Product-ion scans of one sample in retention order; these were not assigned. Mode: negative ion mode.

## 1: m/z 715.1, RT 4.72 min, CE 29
m/z: 306.7,366.7,670.6,671.3
Relative intensity: 2,2,19,100

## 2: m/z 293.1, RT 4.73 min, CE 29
m/z: 221.2,236.1
Relative intensity: 38,100

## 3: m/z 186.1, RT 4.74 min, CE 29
m/z: 90.8,91.8,92.9,115.9,116.8,121.9,122.7,124.0,124.9,134.7,141.1,147.0,147.9,148.9,153.8,166.0,167.1,168.0
Relative intensity: 21,27,22,10,11,10,12,43,27,11,48,43,51,15,11,34,100,55

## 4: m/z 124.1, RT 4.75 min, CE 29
m/z: 59.2,59.9,61.8,79.2,79.8,90.7,91.9,92.9,103.8,104.9,105.9,123.8
Relative intensity: 4,7,100,38,81,16,9,2,9,32,3,81

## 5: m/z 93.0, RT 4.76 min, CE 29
m/z: 60.1,92.8
Relative intensity: 1,100

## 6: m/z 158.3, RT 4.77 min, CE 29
m/z: 113.0,114.8,128.9,139.0,140.9,158.0
Relative intensity: 1,3,1,1,1,100

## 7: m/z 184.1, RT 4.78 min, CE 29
m/z: 88.8,91.7,115.0,120.9,123.0,123.9,132.8,133.9,138.8,140.9,146.0,146.9,148.0,152.8,155.0,164.8,166.0,166.9
Relative intensity: 43,13,11,14,15,10,17,11,10,22,18,32,10,11,10,39,100,9

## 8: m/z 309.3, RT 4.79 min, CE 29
m/z: 137.1,171.1,172.0,179.1,185.1,201.1,209.1,219.1,223.0,227.1,229.2,247.2,273.2,281.2,291.2,292.1
Relative intensity: 2,27,2,5,3,14,5,14,3,5,2,3,10,6,100,17

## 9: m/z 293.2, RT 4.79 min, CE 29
m/z: 193.0,194.1,221.2,236.0,236.9,249.1,250.3
Relative intensity: 43,5,35,100,3,35,5

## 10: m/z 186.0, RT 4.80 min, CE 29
m/z: 89.7,90.8,91.8,92.8,115.9,116.9,122.0,122.9,124.0,125.0,140.8,146.0,146.9,148.0,155.0,165.9,166.9,168.0
Relative intensity: 8,20,31,14,13,10,17,17,37,25,19,18,41,36,8,37,100,40

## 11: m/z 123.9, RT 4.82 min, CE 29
m/z: 59.8,60.7,61.7,79.1,79.7,90.6,91.8,92.9,96.7,103.8,104.8,106.1,123.8
Relative intensity: 4,4,100,15,57,11,8,5,4,11,25,2,84

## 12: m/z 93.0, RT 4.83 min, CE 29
m/z: 61.9,73.9,92.8
Relative intensity: 1,1,100

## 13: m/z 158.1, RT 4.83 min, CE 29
m/z: 112.9,138.9,158.0
Relative intensity: 2,1,100

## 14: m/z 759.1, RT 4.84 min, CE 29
m/z: 432.3,451.3,588.7,608.7,611.9,627.9,636.3,638.3,670.3,671.5,713.4,720.5,727.4,728.5,736.2,738.2,739.4,740.0
Relative intensity: 3,5,4,5,5,4,3,4,3,6,17,5,100,7,16,3,4,4

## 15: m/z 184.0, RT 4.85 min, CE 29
m/z: 88.9,89.9,90.8,91.9,120.9,122.9,132.9,138.9,139.9,140.9,144.8,145.8,146.9,152.9,155.0,163.8,164.8,165.9
Relative intensity: 62,15,22,20,26,16,13,20,15,15,14,46,32,15,15,13,77,100

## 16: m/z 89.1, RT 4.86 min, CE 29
m/z: 87.8,88.8
Relative intensity: 8,100

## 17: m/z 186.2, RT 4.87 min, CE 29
m/z: 89.8,90.9,92.0,92.9,116.0,116.9,121.8,122.9,123.9,124.9,140.9,145.8,146.9,147.9,149.0,165.9,166.8,167.9
Relative intensity: 12,26,30,20,18,17,16,17,57,33,17,17,48,53,14,38,100,79

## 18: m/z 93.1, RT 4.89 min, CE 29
m/z: 91.8,92.8
Relative intensity: 6,100

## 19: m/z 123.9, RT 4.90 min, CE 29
m/z: 59.9,61.6,79.6,90.8,91.8,92.9,104.7,123.7
Relative intensity: 10,100,90,12,7,8,28,79

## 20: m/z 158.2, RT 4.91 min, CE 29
m/z: 111.9,113.0,114.1,114.9,128.9,158.1
Relative intensity: 1,1,1,3,1,100

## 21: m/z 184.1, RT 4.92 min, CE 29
m/z: 88.9,90.9,91.9,92.8,115.9,120.7,122.9,123.8,132.9,138.9,140.0,144.8,146.0,146.9,148.0,155.0,164.9,165.9
Relative intensity: 34,16,21,11,12,31,15,11,11,23,15,10,33,32,12,11,56,100

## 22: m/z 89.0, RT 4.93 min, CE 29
m/z: 70.9,88.8
Relative intensity: 1,100

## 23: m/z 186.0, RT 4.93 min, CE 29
m/z: 89.9,90.9,91.8,92.8,115.9,121.9,122.9,123.9,124.9,134.8,140.9,146.0,146.9,147.9,149.0,166.0,167.0,168.0
Relative intensity: 9,15,24,18,12,11,18,34,14,9,11,14,34,35,8,43,100,38

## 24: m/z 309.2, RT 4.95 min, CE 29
m/z: 153.0,155.0,170.9,193.1,200.2,201.1,209.1,211.1,247.1,248.3,265.2,273.2,291.1,292.3
Relative intensity: 2,7,12,4,3,2,2,3,55,9,13,4,100,18

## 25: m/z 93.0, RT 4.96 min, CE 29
m/z: 91.9,92.9
Relative intensity: 6,100

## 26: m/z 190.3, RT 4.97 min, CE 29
m/z: 189.5,190.1
Relative intensity: 16,100

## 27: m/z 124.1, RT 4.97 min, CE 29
m/z: 59.9,60.9,61.8,78.8,79.6,90.8,91.8,93.9,96.9,103.8,104.8,106.9,123.8
Relative intensity: 19,6,75,10,71,27,11,3,3,6,12,2,100

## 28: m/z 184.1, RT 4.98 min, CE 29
m/z: 68.7,88.8,89.8,90.9,92.8,114.8,119.7,120.8,124.0,132.8,138.9,139.9,145.9,146.8,154.1,164.9,165.8,184.3
Relative intensity: 12,55,12,13,11,11,12,20,10,12,25,11,29,23,14,58,100,10

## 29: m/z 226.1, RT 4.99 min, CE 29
m/z: 181.1,182.0,198.1,199.1,208.0,209.0,210.1
Relative intensity: 10,2,30,3,100,98,11

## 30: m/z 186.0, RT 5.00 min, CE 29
m/z: 89.9,90.8,91.9,92.8,115.9,116.9,121.8,122.8,123.9,124.9,141.1,145.8,146.9,147.8,148.8,165.9,166.9,167.9
Relative intensity: 7,16,18,20,17,7,14,16,37,17,8,17,42,39,10,29,100,30

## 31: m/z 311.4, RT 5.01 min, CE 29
m/z: 155.0,156.0,171.0,172.0,182.9,185.0,195.2,197.1,201.0,202.2,213.2,267.1,269.3,275.1,276.3,292.2,293.2,294.2
Relative intensity: 7,2,88,8,6,11,3,2,42,4,3,4,2,32,8,43,100,17

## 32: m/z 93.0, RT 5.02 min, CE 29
m/z: 60.9,73.8,92.7
Relative intensity: 1,1,100

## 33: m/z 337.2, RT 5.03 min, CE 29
m/z: 104.9,110.9,122.9,124.9,137.0,141.0,195.0,217.1,319.2
Relative intensity: 5,2,45,23,4,100,17,4,30

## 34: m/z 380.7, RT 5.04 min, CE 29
m/z: 147.1,217.0,243.0,291.2,295.2,301.4,307.2,309.1,311.3,319.4,321.2,335.9,336.9,345.1,347.4,348.1,360.9,363.2
Relative intensity: 7,29,10,6,29,8,12,7,15,8,8,8,12,13,6,50,12,100

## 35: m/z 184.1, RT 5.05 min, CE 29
m/z: 88.8,89.9,90.9,92.7,114.7,120.8,122.9,132.0,132.8,138.7,139.9,140.8,144.9,146.0,146.9,153.0,164.8,166.0
Relative intensity: 39,12,17,15,15,15,12,12,15,11,14,14,10,34,20,12,49,100

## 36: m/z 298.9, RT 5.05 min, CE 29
m/z: 223.2,253.1,281.2,282.2,283.1
Relative intensity: 100,3,5,3,2

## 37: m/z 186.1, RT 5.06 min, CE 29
m/z: 89.9,90.8,91.9,92.9,115.8,116.9,122.0,123.0,123.9,124.9,134.9,145.7,147.0,147.9,149.0,165.8,166.9,167.8
Relative intensity: 11,22,27,28,18,12,16,15,37,23,11,13,52,47,14,42,100,48

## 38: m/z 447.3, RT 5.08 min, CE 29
m/z: 148.9,149.9,158.8,179.0,241.0,267.2,314.3,347.1,348.1,367.1,411.3,417.2,418.3,429.4,431.1,432.1,433.1,447.2
Relative intensity: 7,1,5,3,1,2,1,8,2,1,1,20,6,1,1,3,1,100

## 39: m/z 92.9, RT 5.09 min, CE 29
m/z: 61.9,72.1,92.7
Relative intensity: 1,1,100

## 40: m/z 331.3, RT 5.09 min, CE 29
m/z: 313.3,314.3,331.3
Relative intensity: 100,25,28

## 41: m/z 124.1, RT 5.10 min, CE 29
m/z: 59.7,61.7,68.7,79.1,79.7,81.0,90.7,91.9,92.9,93.9,96.7,103.8,104.8,106.0,106.9,123.8
Relative intensity: 7,93,4,17,67,2,25,12,8,3,4,7,19,2,2,100

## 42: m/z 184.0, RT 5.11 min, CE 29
m/z: 88.9,90.8,91.9,92.9,114.9,115.9,119.9,120.8,122.9,132.9,134.0,138.9,140.0,145.9,146.9,164.4,165.0,166.0
Relative intensity: 57,19,15,12,18,20,14,24,12,14,13,19,11,27,38,23,51,100

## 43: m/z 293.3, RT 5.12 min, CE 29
m/z: 171.0,185.0,186.1,236.3,274.1,275.1,276.2
Relative intensity: 26,7,3,3,3,100,5

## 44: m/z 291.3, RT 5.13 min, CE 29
m/z: 125.0,126.9,140.8,171.0,185.0,185.9,193.2,197.1,199.2,209.0,245.3,247.1,248.2,271.2,273.1,274.2,275.2,289.2
Relative intensity: 7,3,3,9,100,8,5,16,3,7,3,22,5,2,51,9,5,7

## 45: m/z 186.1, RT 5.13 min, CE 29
m/z: 90.9,91.9,93.0,117.0,121.9,122.9,123.8,124.9,141.1,145.9,146.8,147.9,148.9,155.0,166.0,166.9,168.0,186.1
Relative intensity: 22,23,17,11,18,14,41,29,19,16,36,39,13,11,43,100,46,14

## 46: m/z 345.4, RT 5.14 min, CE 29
m/z: 313.3,314.2,327.4,331.3,332.4
Relative intensity: 100,22,3,29,7

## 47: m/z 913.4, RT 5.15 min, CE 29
m/z: 255.3,258.8,277.2,287.0,301.2,305.0,361.0,379.1,397.1,415.2,542.8,547.3,565.5,635.2,653.3,657.3,675.2
Relative intensity: 4,3,26,6,2,4,10,100,63,9,4,3,5,92,40,86,33

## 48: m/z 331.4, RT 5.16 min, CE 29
m/z: 313.3,314.2,331.3
Relative intensity: 100,24,27

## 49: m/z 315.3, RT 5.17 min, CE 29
m/z: 141.0,155.0,171.0,269.2,271.3,279.3,295.4,296.4,297.3,298.3,311.3,313.3
Relative intensity: 2,2,7,3,3,7,7,9,100,18,4,5

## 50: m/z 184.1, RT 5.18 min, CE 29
m/z: 88.8,89.8,90.8,91.8,114.8,115.8,119.9,120.8,123.9,138.9,140.0,144.9,146.0,147.0,153.8,164.0,164.8,165.9
Relative intensity: 48,11,24,10,13,10,14,21,14,15,13,15,32,27,11,11,62,100

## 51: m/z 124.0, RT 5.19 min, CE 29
m/z: 59.9,61.7,79.0,79.8,90.8,91.8,92.8,103.9,105.0,105.8,108.9,123.9
Relative intensity: 8,100,24,54,20,5,9,13,30,5,4,79

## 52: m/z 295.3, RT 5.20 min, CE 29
m/z: 171.0,172.1,179.1,184.9,186.1,195.2,251.3,277.1,278.2,295.2
Relative intensity: 77,5,3,4,4,3,3,100,13,2

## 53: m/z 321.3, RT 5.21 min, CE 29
m/z: 96.8,149.1,165.0,207.0,263.3,277.2,285.3,303.3
Relative intensity: 3,2,6,2,5,20,3,100

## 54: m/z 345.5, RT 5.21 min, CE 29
m/z: 313.3,314.2,327.3,331.2,332.2
Relative intensity: 100,23,3,30,8

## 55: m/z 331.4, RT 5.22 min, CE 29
m/z: 313.3,314.3,331.3
Relative intensity: 100,23,27

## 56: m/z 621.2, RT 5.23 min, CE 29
m/z: 449.1,477.1,519.0,533.2,537.2,551.2,561.1,579.2
Relative intensity: 2,4,7,4,100,17,9,17

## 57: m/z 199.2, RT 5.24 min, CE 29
m/z: 180.9,199.0
Relative intensity: 2,100

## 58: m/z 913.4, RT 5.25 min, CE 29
m/z: 255.3,277.2,287.1,305.0,361.3,379.1,397.1,415.3,543.4,565.4,635.2,653.2,657.2,675.3,893.5
Relative intensity: 5,24,4,4,6,100,59,6,5,3,99,31,92,36,3

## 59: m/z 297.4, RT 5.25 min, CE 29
m/z: 155.0,156.2,157.1,168.9,169.9,171.0,172.0,182.9,184.0,196.9,197.9,252.2,253.3,278.2,279.2,280.2,281.0,297.1
Relative intensity: 10,7,7,35,6,40,5,26,5,21,6,16,10,13,100,18,5,95

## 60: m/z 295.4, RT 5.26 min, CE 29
m/z: 125.0,137.0,138.9,140.9,151.1,155.0,156.1,166.9,171.1,185.0,235.2,237.2,251.1,252.2,259.2,277.1,278.1,295.1
Relative intensity: 16,6,15,11,26,56,4,5,13,13,6,5,100,23,7,60,8,5

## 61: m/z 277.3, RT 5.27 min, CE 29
m/z: 191.1,192.0,206.0,233.1,234.1
Relative intensity: 3,2,2,100,18

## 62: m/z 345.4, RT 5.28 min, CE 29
m/z: 313.2,314.2,327.3,331.3,332.4
Relative intensity: 100,23,2,29,7

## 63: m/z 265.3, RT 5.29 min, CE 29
m/z: 96.7,265.2
Relative intensity: 100,6

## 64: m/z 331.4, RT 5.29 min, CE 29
m/z: 313.3,314.3,331.2
Relative intensity: 100,21,25

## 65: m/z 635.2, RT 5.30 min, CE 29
m/z: 467.2,491.2,533.2,551.0,575.0,593.2
Relative intensity: 4,3,4,100,4,8

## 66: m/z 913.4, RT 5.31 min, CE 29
m/z: 255.3,277.2,287.1,300.9,305.1,361.2,379.0,397.2,415.2,543.4,565.5,635.3,653.2,656.7,657.4,675.2
Relative intensity: 5,23,7,4,4,4,100,53,7,4,2,94,35,4,95,30

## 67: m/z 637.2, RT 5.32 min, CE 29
m/z: 449.1,491.1,492.1,533.0,534.0,551.1,552.1,553.1,575.2,576.1,593.2,594.1
Relative intensity: 3,3,2,12,5,77,100,2,5,6,7,9

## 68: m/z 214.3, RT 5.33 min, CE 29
m/z: 195.0,214.1
Relative intensity: 3,100

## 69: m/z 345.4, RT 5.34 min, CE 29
m/z: 313.3,314.3,331.2,332.2
Relative intensity: 100,24,30,8

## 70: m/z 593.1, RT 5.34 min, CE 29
m/z: 241.1,315.1,467.1,491.2,509.1,533.0,551.0
Relative intensity: 2,5,4,4,51,4,100

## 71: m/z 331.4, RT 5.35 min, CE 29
m/z: 313.4,314.3,331.3
Relative intensity: 100,21,25

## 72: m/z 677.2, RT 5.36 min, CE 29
m/z: 509.2,533.1,551.2,592.9,617.2,635.2
Relative intensity: 7,6,2,100,3,9

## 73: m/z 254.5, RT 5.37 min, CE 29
m/z: 171.1,221.1,233.7,234.4,235.4,236.5,237.2,254.4
Relative intensity: 1,1,7,23,3,1,1,100

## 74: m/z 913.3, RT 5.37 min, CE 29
m/z: 255.2,277.2,287.0,300.9,305.1,361.1,379.2,397.2,415.1,485.3,542.6,543.4,634.8,635.4,653.4,657.3,675.3,893.5
Relative intensity: 4,25,7,5,4,5,99,74,10,3,4,9,16,85,39,100,38,6

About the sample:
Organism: Nicotiana tabacum
Preparation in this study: Lyophilized leaf (6 mg) extracted in methanol with recovery standards on a MicroLab STAR system; split for LC and GC. LC-MS on Thermo LTQ in positive and negative ion modes.
Sample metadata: strain: White Burley; material: leaf; method: LC-MS negative ion mode, Thermo LTQ
Project: M-CMV infected Nicotiana tabacum
